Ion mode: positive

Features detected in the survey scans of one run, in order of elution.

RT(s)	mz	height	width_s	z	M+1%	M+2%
891	555.555	5.3e0	7	-	-	-
891	536.515	2.0e1	3	-	-	-
891	448.257	2.0e1	9	-	-	-
891	572.529	1.4e1	3	-	-	-
892	145.953	3.5e1	5	-	-	-
892	566.569	2.2e1	6	-	-	-
892	241.884	2.2e1	7	-	-	-
892	538.526	1.7e1	4	-	-	-
892	156.991	1.1e1	11	-	-	-
892	103.957	6.1e0	3	-	-	-
892	223.991	3.4e1	9	-	-	-
892	602.573	1.8e1	5	-	-	-
892	527.543	8.1e0	7	-	-	-
892	454.443	8.1e0	4	-	-	-
893	534.493	1.7e1	3	-	-	-
893	632.604	1.5e1	8	-	-	-
893	551.531	1.2e1	6	-	-	-
893	540.191	1.1e1	4	-	-	-
893	102.127	1.1e1	5	-	-	-
893	605.588	1.0e1	4	-	-	-
893	659.520	6.1e0	3	-	-	-
893	608.600	2.0e1	4	-	-	-
894	245.882	4.3e1	4	-	-	-
894	144.986	2.8e1	3	-	-	-
894	466.265	2.4e1	8	-	-	-
894	576.549	1.7e1	5	-	-	-
894	544.489	1.1e1	9	-	-	-
894	720.688	8.1e0	5	-	-	-
894	250.864	7.1e0	5	-	-	-
894	256.918	2.8e1	3	-	-	-
894	492.451	1.3e1	4	-	-	-
894	600.550	1.3e1	5	-	-	-
895	588.543	2.0e1	5	-	-	-
895	494.464	1.9e1	3	-	-	-
896	592.571	2.9e1	4	-	-	-
896	524.528	2.7e1	6	-	-	-
896	141.960	2.5e1	5	-	-	-
896	541.202	2.2e1	4	-	-	-
896	165.990	2.0e1	4	-	-	-
896	113.968	1.7e1	10	-	-	-
896	648.628	1.6e1	6	-	-	-
896	523.493	1.0e1	3	-	-	-
896	654.599	8.9e0	4	-	-	-
896	666.621	8.1e0	6	-	-	-
896	109.519	6.1e0	7	-	-	-
896	508.486	2.3e1	9	-	-	-
896	634.631	2.0e1	7	-	-	-
896	582.605	1.5e1	4	-	-	-
896	271.097	1.0e1	4	-	-	-
896	519.449	8.1e0	6	-	-	-
897	539.186	2.8e1	5	-	-	-
897	581.588	1.5e1	8	-	-	-
897	215.900	1.5e1	3	-	-	-
897	593.554	1.0e1	5	-	-	-
897	343.823	7.2e0	3	-	-	-
897	513.519	7.1e0	4	-	-	-
898	522.503	2.5e1	8	-	-	-
898	594.612	1.9e1	4	-	-	-
898	583.553	7.1e0	5	-	-	-
898	145.956	3.9e1	6	-	-	-
898	286.908	1.9e1	6	-	-	-
898	497.489	1.4e1	8	-	-	-
898	102.086	1.3e1	6	-	-	-
898	579.567	1.1e1	4	-	-	-
898	185.985	1.0e1	7	-	-	-
899	115.966	4.4e1	10	-	-	-
899	223.995	2.9e1	3	-	-	-
899	496.486	2.4e1	11	-	-	-
899	594.597	2.4e1	3	-	-	-
899	606.592	2.3e1	9	1	54	-
899	620.613	2.2e1	11	-	-	-
899	596.629	1.8e1	5	-	-	-
899	182.194	1.0e1	8	-	-	-
899	615.580	9.1e0	5	-	-	-
899	111.924	9.1e0	5	-	-	-
899	246.892	6.5e0	4	-	-	-
899	147.953	6.1e0	5	-	-	-
899	117.961	2.1e1	6	-	-	-
899	241.890	1.9e1	6	-	-	-
899	672.648	1.6e1	8	-	-	-
899	676.678	1.4e1	4	-	-	-
899	507.459	1.1e1	4	-	-	-
899	707.508	9.1e0	2	-	-	-
900	510.507	2.9e1	6	-	-	-
900	548.518	2.5e1	6	-	-	-
900	624.620	2.2e1	5	-	-	-
900	596.615	1.9e1	5	-	-	-
900	302.983	1.2e1	5	-	-	-
900	582.583	2.2e1	5	-	-	-
900	512.515	2.1e1	10	-	-	-
900	136.023	1.1e1	7	-	-	-
900	673.665	9.9e0	4	-	-	-
901	256.920	2.8e1	4	-	-	-
901	632.614	2.1e1	4	-	-	-
901	650.644	1.9e1	3	-	-	-
901	658.610	1.3e1	6	-	-	-
901	470.485	1.2e1	5	-	-	-
901	111.903	7.9e0	4	-	-	-
901	215.891	7.1e0	4	-	-	-
901	114.079	6.7e0	4	-	-	-
901	636.639	2.7e1	5	-	-	-
901	644.625	1.9e1	3	-	-	-
901	492.456	1.5e1	4	-	-	-
901	454.447	1.1e1	6	-	-	-
901	927.259	1.0e1	4	-	-	-
901	154.964	1.0e1	4	-	-	-
902	186.983	4.2e1	15	-	-	-
902	101.508	3.3e1	9	-	-	-
902	138.974	2.9e1	5	-	-	-
902	562.519	2.7e1	4	-	-	-
902	590.557	2.3e1	7	-	-	-
902	522.494	2.2e1	5	-	-	-
902	338.347	1.7e1	5	-	-	-
902	149.032	1.2e1	5	-	-	-
902	525.528	1.1e1	3	-	-	-
902	654.617	9.1e0	4	-	-	-
902	313.276	4.6e1	15	-	-	-
902	494.466	1.9e1	4	-	-	-
902	580.590	1.8e1	3	-	-	-
902	511.518	1.2e1	6	-	-	-
902	686.679	6.5e0	3	-	-	-
903	114.016	2.7e1	21	-	-	-
903	546.502	2.0e1	6	-	-	-
903	535.501	1.6e1	7	-	-	-
903	563.543	1.4e1	5	-	-	-
903	448.266	1.3e1	7	-	-	-
903	637.298	1.3e1	5	-	-	-
903	676.672	1.2e1	3	-	-	-
903	517.445	8.1e0	4	-	-	-
903	534.510	2.5e1	5	-	-	-
903	621.609	1.7e1	4	-	-	-
903	113.517	1.4e1	5	-	-	-
904	145.959	4.4e1	5	-	-	-
904	536.520	3.3e1	8	-	-	-
904	110.017	3.0e1	10	-	-	-
904	576.546	2.9e1	7	-	-	-
904	532.487	1.7e1	4	-	-	-
904	634.643	1.4e1	5	-	-	-
904	108.517	9.1e0	6	-	-	-
904	716.658	8.1e0	3	-	-	-
904	539.194	3.9e1	6	-	-	-
904	578.564	3.0e1	3	-	-	-
904	137.967	2.0e1	6	-	-	-
904	644.611	1.8e1	2	-	-	-
904	156.990	1.5e1	7	-	-	-
904	125.973	1.1e1	3	-	-	-
904	633.603	9.5e0	5	-	-	-
904	112.829	9.1e0	5	-	-	-
904	228.202	8.1e0	5	-	-	-
904	153.963	7.5e0	4	-	-	-
905	138.983	2.8e1	5	-	-	-
905	113.970	2.5e1	4	-	-	-
905	101.965	1.7e1	4	-	-	-
905	543.200	1.4e1	6	-	-	-
905	587.517	1.0e1	3	-	-	-
905	541.213	2.9e1	4	-	-	-
905	564.551	2.7e1	9	-	-	-
905	495.476	1.2e1	5	-	-	-
905	207.017	6.1e0	4	-	-	-
906	648.632	2.5e1	5	-	-	-
906	639.134	1.6e1	5	-	-	-
906	544.470	1.3e1	6	-	-	-
906	583.603	9.1e0	3	-	-	-
906	509.486	1.6e1	5	-	-	-
906	470.473	1.4e1	7	-	-	-
906	109.520	1.4e1	12	-	-	-
907	165.992	3.3e1	17	-	-	-
907	520.484	3.2e1	12	-	-	-
907	564.538	3.0e1	6	-	-	-
907	482.467	2.7e1	6	-	-	-
907	577.536	2.0e1	6	-	-	-
907	666.674	1.4e1	8	-	-	-
907	185.996	9.1e0	4	-	-	-
907	338.346	2.2e1	6	-	-	-
907	103.956	1.4e1	3	-	-	-
907	615.560	1.3e1	5	-	-	-
907	688.665	1.2e1	4	-	-	-
907	612.546	9.1e0	6	-	-	-
908	505.255	4.5e1	7	-	-	-
908	522.511	3.3e1	5	-	-	-
908	506.488	1.9e1	4	-	-	-
908	539.531	1.8e1	5	-	-	-
908	584.584	1.7e1	3	-	-	-
908	102.509	1.3e1	9	-	-	-
908	217.113	6.1e0	4	-	-	-
908	146.979	2.5e1	3	-	-	-
908	590.559	2.4e1	5	-	-	-
908	646.627	2.2e1	3	-	-	-
908	574.528	2.2e1	5	1	55	-
908	546.514	1.8e1	6	-	-	-
908	112.968	1.7e1	3	-	-	-
908	628.597	1.7e1	7	-	-	-
908	313.906	1.7e1	7	-	-	-
908	183.964	1.4e1	5	-	-	-
908	483.282	1.2e1	5	-	-	-
908	285.913	1.1e1	5	-	-	-
908	111.278	9.1e0	3	-	-	-
909	138.980	4.3e1	13	-	-	-
909	536.515	3.1e1	4	-	-	-
909	632.617	2.6e1	10	-	-	-
909	674.658	2.0e1	6	-	-	-
909	484.489	1.9e1	5	-	-	-
909	541.196	3.3e1	11	-	-	-
910	580.573	3.8e1	3	-	-	-
910	608.610	3.1e1	7	-	-	-
910	636.635	2.6e1	9	-	-	-
910	117.964	2.3e1	2	-	-	-
910	532.495	1.8e1	7	-	-	-
910	102.506	1.2e1	10	-	-	-
910	514.531	1.1e1	5	-	-	-
910	156.996	1.9e1	6	-	-	-
910	649.640	1.4e1	5	-	-	-
910	167.988	1.2e1	8	-	-	-
911	538.535	3.5e1	17	-	-	-
911	508.495	2.8e1	3	-	-	-
911	660.652	2.4e1	6	-	-	-
911	101.965	1.5e1	5	-	-	-
911	100.960	2.4e1	6	-	-	-
911	495.472	1.3e1	5	-	-	-
911	125.970	7.7e0	5	-	-	-
912	453.782	3.2e1	8	-	-	-
912	624.635	2.5e1	4	-	-	-
912	286.903	1.5e1	6	-	-	-
912	712.669	1.1e1	3	-	-	-
912	602.567	2.9e1	11	-	-	-
912	110.020	2.9e1	10	-	-	-
912	161.978	1.4e1	4	-	-	-
913	507.269	3.9e1	10	-	-	-
913	142.991	3.5e1	3	-	-	-
913	580.583	3.3e1	4	-	-	-
913	523.511	2.2e1	3	-	-	-
913	167.992	1.6e1	4	-	-	-
913	510.492	4.1e1	8	-	-	-
913	566.558	3.2e1	5	-	-	-
913	466.259	1.5e1	10	-	-	-
913	547.501	1.5e1	5	-	-	-
913	270.098	1.2e1	9	-	-	-
914	510.503	3.7e1	6	-	-	-
914	603.564	2.1e1	4	-	-	-
914	596.609	2.1e1	3	-	-	-
914	102.127	1.4e1	3	-	-	-
914	112.794	1.0e1	4	-	-	-
914	575.542	8.1e0	3	-	-	-
914	650.665	2.4e1	4	-	-	-
914	690.686	2.3e1	3	-	-	-
914	466.271	1.7e1	6	-	-	-
914	302.979	9.1e0	4	-	-	-
915	536.520	3.9e1	7	-	-	-
915	588.550	2.7e1	5	1	48	-
915	638.660	2.1e1	4	-	-	-
915	586.531	1.9e1	7	-	-	-
915	480.461	1.7e1	9	-	-	-
915	583.602	1.5e1	5	-	-	-
915	570.608	1.3e1	6	-	-	-
915	470.474	1.3e1	5	-	-	-
915	111.278	9.3e0	4	-	-	-
915	679.681	9.1e0	5	-	-	-
915	447.251	4.3e1	4	-	-	-
915	554.564	3.4e1	9	-	-	-
915	604.571	2.9e1	6	-	-	-
915	482.466	2.6e1	6	-	-	-
915	660.635	2.6e1	6	-	-	-
915	593.581	2.1e1	5	-	-	-
915	631.605	1.4e1	6	-	-	-
915	706.726	1.1e1	4	-	-	-
916	313.276	4.2e1	3	-	-	-
916	594.591	3.7e1	4	-	-	-
916	634.629	3.0e1	7	-	-	-
916	649.650	2.0e1	6	-	-	-
916	670.631	1.7e1	5	-	-	-
916	633.606	1.5e1	4	-	-	-
916	578.562	4.1e1	10	-	-	-
916	498.507	2.5e1	4	-	-	-
916	111.786	1.3e1	7	-	-	-
917	644.613	3.0e1	4	-	-	-
917	642.607	1.9e1	5	-	-	-
917	183.969	1.5e1	5	-	-	-
917	146.983	2.9e1	12	-	-	-
917	610.614	2.8e1	4	-	-	-
918	562.537	4.3e1	8	-	-	-
918	302.904	1.5e1	6	-	-	-
918	623.626	1.5e1	7	-	-	-
918	102.012	9.5e0	4	-	-	-
918	677.697	9.1e0	4	-	-	-
918	593.278	4.3e1	5	-	-	-
918	534.499	3.7e1	5	-	-	-
918	632.613	3.3e1	4	-	-	-
918	241.891	2.4e1	6	-	-	-
918	665.655	1.2e1	4	-	-	-
919	245.882	4.2e1	9	-	-	-
919	658.636	2.6e1	3	-	-	-
919	494.474	2.2e1	5	-	-	-
919	600.538	2.1e1	5	-	-	-
919	525.516	2.0e1	8	-	-	-
919	156.995	1.8e1	8	-	-	-
919	605.572	1.8e1	4	-	-	-
919	527.534	1.6e1	5	-	-	-
919	587.532	1.5e1	5	-	-	-
919	582.215	1.0e1	4	-	-	-
919	147.954	9.1e0	5	-	-	-
919	165.994	3.1e1	13	-	-	-
919	508.488	2.7e1	5	-	-	-
919	117.964	2.7e1	8	-	-	-
919	688.657	1.9e1	5	-	-	-
919	593.573	1.9e1	4	-	-	-
919	684.653	1.5e1	2	-	-	-
919	682.639	1.3e1	4	-	-	-
919	178.991	1.0e1	5	-	-	-
919	149.027	8.1e0	6	-	-	-
920	582.606	3.0e1	6	-	-	-
920	117.959	2.3e1	4	-	-	-
920	523.495	2.1e1	5	-	-	-
920	614.578	1.9e1	3	-	-	-
920	611.641	1.5e1	4	-	-	-
920	571.486	1.1e1	4	-	-	-
920	580.577	3.5e1	3	-	-	-
920	604.594	3.4e1	7	-	-	-
920	101.965	1.6e1	13	-	-	-
920	466.423	1.3e1	4	-	-	-
921	624.642	3.2e1	8	-	-	-
921	602.565	3.0e1	9	-	-	-
921	662.651	2.4e1	4	-	-	-
921	453.791	2.1e1	4	-	-	-
921	622.619	4.1e1	6	-	-	-
921	594.590	4.1e1	4	-	-	-
921	510.495	3.1e1	3	-	-	-
921	100.962	2.3e1	7	-	-	-
921	541.211	2.2e1	4	-	-	-
921	653.671	1.4e1	4	-	-	-
921	102.510	1.3e1	9	-	-	-
922	223.989	4.5e1	14	-	-	-
922	284.917	4.3e1	5	-	-	-
922	602.556	2.6e1	7	-	-	-
922	621.613	2.0e1	6	-	-	-
922	673.630	1.2e1	6	-	-	-
922	154.969	1.2e1	4	-	-	-
922	521.482	1.7e1	9	-	-	-
922	684.155	7.1e0	3	-	-	-
923	642.593	2.0e1	6	-	-	-
923	710.637	1.4e1	4	-	-	-
923	623.640	1.4e1	4	-	-	-
923	540.540	4.3e1	9	-	-	-
923	648.647	2.9e1	6	-	-	-
923	537.523	2.9e1	6	-	-	-
923	338.345	2.7e1	4	-	-	-
923	605.584	2.3e1	5	-	-	-
923	674.661	2.3e1	5	-	-	-
923	589.541	2.2e1	4	-	-	-
923	675.689	1.2e1	5	-	-	-
924	560.519	3.5e1	9	-	-	-
924	588.553	3.1e1	3	-	-	-
924	496.474	2.9e1	3	-	-	-
924	662.662	2.4e1	2	-	-	-
924	103.960	1.8e1	5	-	-	-
924	241.886	1.8e1	8	-	-	-
924	137.965	1.5e1	8	-	-	-
924	592.579	3.8e1	4	-	-	-
924	580.573	3.7e1	3	-	-	-
924	610.625	2.3e1	3	-	-	-
924	549.519	2.0e1	6	-	-	-
924	600.552	2.0e1	6	-	-	-
924	547.504	1.9e1	4	-	-	-
924	525.531	1.7e1	4	-	-	-
924	686.649	1.7e1	3	-	-	-
924	311.257	9.6e0	5	-	-	-
924	612.527	8.9e0	3	-	-	-
925	618.598	3.9e1	10	-	-	-
925	553.559	2.9e1	6	-	-	-
925	688.675	2.9e1	5	-	-	-
925	586.547	1.9e1	3	-	-	-
925	113.521	1.5e1	4	-	-	-
925	528.538	1.3e1	3	-	-	-
925	526.539	3.8e1	7	-	-	-
925	138.979	3.1e1	19	-	-	-
925	535.505	1.7e1	8	-	-	-
926	505.248	3.0e1	5	-	-	-
926	630.591	2.9e1	5	-	-	-
926	567.575	2.6e1	4	-	-	-
926	100.957	2.3e1	4	-	-	-
926	603.564	1.9e1	5	-	-	-
926	734.755	1.3e1	5	-	-	-
926	522.504	4.3e1	15	-	-	-
926	136.023	2.4e1	13	-	-	-
926	313.903	1.8e1	5	-	-	-
926	102.125	1.7e1	4	-	-	-
926	182.191	1.6e1	11	-	-	-
927	496.488	3.2e1	17	-	-	-
927	480.455	2.8e1	4	-	-	-
927	607.594	2.1e1	11	-	-	-
927	593.583	2.1e1	9	-	-	-
927	706.734	1.5e1	4	-	-	-
927	102.505	1.2e1	5	-	-	-
927	512.511	3.3e1	4	-	-	-
927	567.567	3.2e1	4	-	-	-
927	551.545	2.5e1	6	-	-	-
927	623.626	2.4e1	5	-	-	-
927	572.511	1.6e1	4	-	-	-
927	559.499	1.6e1	5	-	-	-
927	714.688	1.4e1	3	2	129	-
927	555.575	1.4e1	3	-	-	-
